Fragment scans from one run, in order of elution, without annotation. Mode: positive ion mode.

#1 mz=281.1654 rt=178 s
below 10%: [121.0251 122.0301 205.0858 206.0888 248.9873 265.0132]
10-50%: [149.0233 207.0900 281.1670]
above 50% of base peak: [150.0269 151.0277]

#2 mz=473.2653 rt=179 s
below 10%: [88.1116 119.0866 301.1274 406.3340 413.2661 456.3465]
10-50%: [59.0616]
above 50% of base peak: [473.2632]

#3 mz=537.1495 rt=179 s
below 10%: [59.0645 269.1359 282.0603 297.0914 341.0062 403.2066 429.0883 477.2275 477.2521]
10-50%: [207.0309 223.0646 266.9973 281.0510 519.1311]
above 50% of base peak: [355.0683 371.1007]

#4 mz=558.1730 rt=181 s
below 10%: [226.0668 281.0571 283.0449 356.0826 371.0983 523.1373]
10-50%: [223.0612 225.0620 268.9971 282.0505 283.0618 285.0473 299.0877 358.0705 372.0988 541.1394 558.1739]
above 50% of base peak: [357.0694 359.0672 373.0978 374.1007 375.0970]

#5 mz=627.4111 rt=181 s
below 10%: [59.0648 203.1441 301.1403 302.2803 610.4077]
above 50% of base peak: [219.1737 627.4149]

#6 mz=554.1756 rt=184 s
below 10%: [207.0317 297.0847 341.0177 420.1892 429.0840 445.1205 519.1360]
10-50%: [223.0634 266.9989 281.0496 537.1505 554.1750]
above 50% of base peak: [355.0707 371.1004]

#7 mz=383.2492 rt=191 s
below 10%: [301.1416 324.2262 341.2463]
above 50% of base peak: [323.2254 383.2509]

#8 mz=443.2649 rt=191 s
below 10%: [308.2360 341.2345 383.2819]
10-50%: [383.2469]
above 50% of base peak: [309.2087 323.2249 443.2653]

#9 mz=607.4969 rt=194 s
below 10%: [341.2357]
10-50%: [329.2426]
above 50% of base peak: [301.1408 323.2257 607.4952]

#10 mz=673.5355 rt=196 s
below 10%: [389.2599 631.5038 638.4698]
10-50%: [367.2816 613.5047]
above 50% of base peak: [329.2420 673.5311]

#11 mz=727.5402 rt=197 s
below 10%: [309.2101 323.2263 383.2462]
10-50%: [443.2683 607.4943 727.5332]
above 50% of base peak: [667.5121]

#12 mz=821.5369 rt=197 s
below 10%: [294.1094 368.1808 400.1489 456.2114 506.1942 562.2587 586.3533 662.4730 662.5096 674.3806 680.4846 720.4306 730.4443 761.4710 762.4273 762.4559 785.5032 803.4920 803.5311]
10-50%: [618.3187 804.5140]
above 50% of base peak: [821.5298]

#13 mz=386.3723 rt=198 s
below 10%: [83.0857 88.1105 109.1051 123.1167 155.1091 173.1267 175.1527 226.1857 244.1909 298.3532 325.3286 351.3212 351.3395 351.3640 369.1213 369.2128 369.2985]
10-50%: [228.1948 337.3250 368.3129 369.3364]
above 50% of base peak: [59.0624]

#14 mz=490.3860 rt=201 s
below 10%: [111.0450 143.0680 217.1089 371.2328 391.2845 455.3971 473.2950 473.3342 473.3641]
10-50%: [100.1117 313.2753]
above 50% of base peak: [455.3353 490.3827]

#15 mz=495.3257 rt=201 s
below 10%: [59.0644 217.0984 301.1367 435.2181 477.3908]
10-50%: [413.2600]
above 50% of base peak: [495.3286]

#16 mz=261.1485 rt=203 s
10-50%: [88.1067 99.9821 100.0407 139.9966 142.0303 158.9954 159.0251 159.9981 201.0279 201.0556 261.1470]
above 50% of base peak: [98.9746]

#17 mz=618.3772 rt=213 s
below 10%: [210.0975 227.1092 359.1733 425.3412 441.3191 455.3404 455.3719 469.3629 531.2673 531.2808 558.2407 559.1572 562.2769 567.0761 583.3763 583.4248 601.3590 616.4177]
10-50%: [88.1129]
above 50% of base peak: [618.3811]

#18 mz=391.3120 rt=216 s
below 10%: [71.0873 113.1325 261.1470 279.1586]
10-50%: [167.0334]
above 50% of base peak: [149.0230]

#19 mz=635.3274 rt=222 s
below 10%: [163.1114 215.1426 219.1732 223.0497 241.1936 271.2079 279.1132 335.1747 361.0994 411.0804 417.1553 467.1385 618.4239]
10-50%: [523.2021 579.2624]
above 50% of base peak: [635.3253]

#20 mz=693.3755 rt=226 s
below 10%: [59.0626 301.1406 302.1429 303.1472 347.2487 413.2651 578.5274 633.3052]
10-50%: [414.2684 415.2729]
above 50% of base peak: [693.3808]

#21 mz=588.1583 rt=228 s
below 10%: [73.0460 197.0854 198.1661 310.2947 403.0515 414.2637 425.3219 529.3468 553.1088 553.1373 553.3699 553.4207]
10-50%: [135.0632 326.9659 388.9883 403.0320 415.0351 465.0473 481.0758 493.0837]
above 50% of base peak: [477.0512 588.1559]

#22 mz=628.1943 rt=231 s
below 10%: [207.0313 241.0728 297.0821 389.1113 611.1682]
10-50%: [223.0631 266.9992 281.0514 341.0184 429.0892 445.1212 593.1561]
above 50% of base peak: [355.0702 371.1013 628.1954]

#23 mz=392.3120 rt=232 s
below 10%: [71.0867 113.1325 168.0364 262.1518 279.1606 280.1614]
10-50%: [150.0262 167.0331]
above 50% of base peak: [149.0232]

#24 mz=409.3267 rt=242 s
below 10%: [57.0729 71.0871 113.1320 114.1374 167.0327 168.0365 261.1526 279.1627 280.1628 377.3338 391.2914]
10-50%: [150.0262]
above 50% of base peak: [149.0236 392.2862 409.3282]

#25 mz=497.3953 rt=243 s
below 10%: [480.3498]
10-50%: [59.0649 88.1163 102.1266 184.0764 185.0807 219.1083 377.1280 413.2772 414.2806 437.1696 437.1998 437.3071 437.3196 453.2628 461.4456 462.3962 479.2198 479.3165 480.3915 480.4027]
above 50% of base peak: [415.2731]

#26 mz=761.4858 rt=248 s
below 10%: [179.1060 184.0706 632.3338 688.3956 744.4568]
above 50% of base peak: [219.1740 761.4846]

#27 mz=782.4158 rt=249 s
below 10%: [392.3020 413.2708 599.4884 623.4605 623.5135 641.4833 722.4542 723.4651 780.0556]
10-50%: [184.0728 764.5195]
above 50% of base peak: [782.4150]

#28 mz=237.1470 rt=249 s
below 10%: [57.0726 59.0498 88.1184 98.9880 113.9487 151.0697 154.0490 154.9739 158.9919 159.0042 161.1206 195.0701 196.0110 209.1366 219.0561 219.0916 220.1207]
10-50%: [98.9752 139.0378 159.0311]
above 50% of base peak: [195.1000 237.1457]

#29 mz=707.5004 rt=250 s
below 10%: [219.0227 317.1100 416.2129 416.2308 472.2974 578.3334 647.4048]
10-50%: [59.0649 88.1148 163.1083 184.0769 317.1278 578.3110 634.3632 634.3970 647.3851 690.4322]
above 50% of base peak: [219.1761 429.2387]

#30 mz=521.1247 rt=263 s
below 10%: [59.0624 133.0895 223.0824 338.8925 340.9144 391.2762 400.9173 416.9283 417.0638 459.3855 460.9006 468.1361 504.3081]
10-50%: [207.0308 297.0885 299.0585 461.3562 503.1088 503.3086]
above 50% of base peak: [223.0631 281.0486 521.1224]

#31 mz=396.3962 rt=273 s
below 10%: [118.0874 123.1126 295.1989 338.3352 338.3552 378.3025 379.2584]
10-50%: [379.3404]
above 50% of base peak: [59.0628 396.3964]

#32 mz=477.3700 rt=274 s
below 10%: [59.0621 159.0813 213.1644 215.1429 243.1763 477.3724]
10-50%: [223.0514 271.2042 279.1146 305.0333 361.0966]
above 50% of base peak: [335.1782 417.1597]

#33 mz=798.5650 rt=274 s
below 10%: [149.0234 167.0353 261.1524 279.1568]
10-50%: [184.0725 391.2842]
above 50% of base peak: [780.5518 798.5579]

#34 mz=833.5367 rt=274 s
below 10%: [163.1148 184.0754 213.0913 217.1616 219.1725 413.2610 486.2231 498.2214 524.2724 552.3275 562.3191 648.3157 648.3434 648.5103 704.3831 760.4679 770.4960 798.4974 816.5264]
10-50%: [417.1584 592.2672]
above 50% of base peak: [833.5452]

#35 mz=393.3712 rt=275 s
below 10%: [57.0736 71.0873 72.0886 113.1345 114.1366 121.0286 280.1617]
10-50%: [109.1019 167.0341 168.0379 169.0387 281.1650 393.3702]
above 50% of base peak: [149.0230 150.0264 151.0281]

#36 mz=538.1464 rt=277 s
below 10%: [147.0655 221.0824 265.0269 326.9686 341.0212 400.9820 401.0031 489.0488 505.0923 521.1758]
10-50%: [207.0315 297.0833 299.0618 415.0311 503.1038 538.1422]
above 50% of base peak: [223.0634 281.0527 521.1202]

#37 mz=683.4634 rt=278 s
below 10%: [336.1820 454.1262 455.1289 509.1833 510.1910 566.2506 621.3112]
10-50%: [511.1917 567.2551 622.3103 683.4621]
above 50% of base peak: [623.3176]

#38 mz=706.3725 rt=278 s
below 10%: [283.0495 343.0150 355.0710 356.0734 358.0664 359.0653 371.1018 374.0990 375.0960 429.0845 432.0844 433.0936 448.1187 449.1187 671.1686]
10-50%: [86.0722 184.0727 357.0697 373.0998 431.0865 447.1197]
above 50% of base peak: [706.3817]

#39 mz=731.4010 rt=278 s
below 10%: [111.0539 184.0731 590.4825 621.2974 621.3561 643.2941 713.5479 714.5360]
10-50%: [111.0923]
above 50% of base peak: [731.3926]

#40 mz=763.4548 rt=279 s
below 10%: [184.0740 643.2921 721.3069 722.2515]
10-50%: [143.1179 622.4968 703.3021]
above 50% of base peak: [143.1542 763.4559]

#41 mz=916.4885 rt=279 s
below 10%: [509.1841]
10-50%: [565.2465 638.3375 916.4959]
above 50% of base peak: [621.3107]

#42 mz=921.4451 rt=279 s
10-50%: [301.1412]
above 50% of base peak: [643.2925 921.4459]

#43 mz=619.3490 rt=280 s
above 50% of base peak: [565.2354]

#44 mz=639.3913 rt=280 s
below 10%: [215.1434 223.0522 224.0556 271.2063 272.2097 279.1150 280.1185 335.1779 453.1231 454.1267 620.3308 621.3113 623.3574 623.7527 623.9525 624.3253]
10-50%: [336.1815 509.1855 510.1890 565.2488 566.2509]
above 50% of base peak: [622.3136]

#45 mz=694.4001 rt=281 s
below 10%: [509.1856 565.2491 621.3043 621.3304 692.1741]
10-50%: [74.0982 579.5336]
above 50% of base peak: [694.3987]

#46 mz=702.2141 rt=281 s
below 10%: [73.0475 147.0642 207.0319 315.0939 463.1313 503.1080 519.1420 643.2908 644.2953 651.1452 685.1932]
10-50%: [223.0635 266.9991 281.0515 297.0830 341.0185 667.1757]
above 50% of base peak: [355.0706 371.1018 429.0895 445.1204 702.2141]

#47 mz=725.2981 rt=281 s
below 10%: [102.1277 622.3253 623.3102 624.3255]
10-50%: [684.2385]
above 50% of base peak: [643.2902 725.2924]

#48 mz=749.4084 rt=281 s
below 10%: [128.9578 129.0687 129.1383 184.0700 509.1962 565.2377 608.4928 621.3181 622.3282 696.2458 708.2158 708.2425 708.2538 719.2953 731.5494]
10-50%: [87.0568 643.2859]
above 50% of base peak: [129.1018 749.4069]

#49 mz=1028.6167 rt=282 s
below 10%: [391.2854 509.1892 565.2486]
10-50%: [638.3364 1028.6193]
above 50% of base peak: [621.3121]

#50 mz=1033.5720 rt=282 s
10-50%: [413.2643]
above 50% of base peak: [643.2922 1033.5682]

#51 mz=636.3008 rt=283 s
below 10%: [565.2204]
10-50%: [509.1836 565.2606 619.3048]
above 50% of base peak: [621.3127]

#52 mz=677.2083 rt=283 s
below 10%: [185.0758 660.4263]
10-50%: [184.0723 512.1770 579.5341 616.2047 617.2054 621.3118 660.3193]
above 50% of base peak: [617.1775]

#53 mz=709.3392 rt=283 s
below 10%: [89.0722 621.3085 707.1525]
10-50%: [89.1163]
above 50% of base peak: [88.1132]

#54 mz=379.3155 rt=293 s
below 10%: [59.0619 95.0837 100.1134 101.0697 154.9323 196.9443 213.0286 214.9510 214.9637 232.0665 232.0775 250.0880 256.9732 258.9420 258.9601 296.1918 361.3114 362.2148 362.2282 362.3572]
10-50%: [101.1079]
above 50% of base peak: [379.3187]

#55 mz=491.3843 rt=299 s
below 10%: [100.1102 101.1144 209.0754 341.2864 473.4119 474.3091]
10-50%: [59.0626 101.1070]
above 50% of base peak: [491.3854]

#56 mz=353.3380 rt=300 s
below 10%: [57.0752 75.1042 95.0843]
10-50%: [83.0831 93.0754 97.0953 149.0227 191.1864 270.1058 297.2823 311.2954]
above 50% of base peak: [74.0974 353.3343]

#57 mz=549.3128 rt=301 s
below 10%: [59.0692 271.1111 271.3273 317.1003 325.0644 335.1102 381.1273 489.0706 489.2373 489.3110 493.2640]
10-50%: [437.1854 489.2527 493.2423]
above 50% of base peak: [549.3123]

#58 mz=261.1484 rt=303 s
below 10%: [159.0079 159.9901]
10-50%: [99.9784 139.9999 141.0545 159.0296 160.0392 184.1014 201.0574]
above 50% of base peak: [98.9771 226.1925]

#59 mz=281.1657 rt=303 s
below 10%: [121.0267 122.0305 123.0311 205.0841]
10-50%: [206.0881 207.0915 281.1632]
above 50% of base peak: [149.0215 150.0254 151.0266]

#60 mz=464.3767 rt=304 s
below 10%: [59.0652 88.1091 418.3925 419.2937 419.3165 446.3565 447.3374 447.3858 447.4084]
10-50%: [74.0980]
above 50% of base peak: [464.3775]

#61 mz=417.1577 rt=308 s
below 10%: [59.0623 147.1154 159.1186 215.1424 223.0547 271.2055 279.1135 285.1284 297.1219 305.0406 335.1151 335.1721 335.1882 340.2353 357.2505 368.3595 400.2391 400.2586 400.3388]
10-50%: [361.0923 400.3548]
above 50% of base peak: [417.1607]

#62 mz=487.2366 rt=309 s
below 10%: [97.0773 147.0192 165.0312 209.0853 210.9973 229.0024 301.1490 361.0930 427.3513 438.3747 469.4068 470.4237]
above 50% of base peak: [417.1563 487.2362]

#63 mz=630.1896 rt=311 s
below 10%: [104.1084 207.0318 297.0884 299.0678 341.0171 352.3507 391.0954 429.0769 429.0945 445.1155 467.3897 481.4138 504.9771]
10-50%: [223.0630 266.9998 281.0535 571.3686]
above 50% of base peak: [355.0672 371.0998 630.1940]

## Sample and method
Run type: pooled QC
Method: positive mode
Data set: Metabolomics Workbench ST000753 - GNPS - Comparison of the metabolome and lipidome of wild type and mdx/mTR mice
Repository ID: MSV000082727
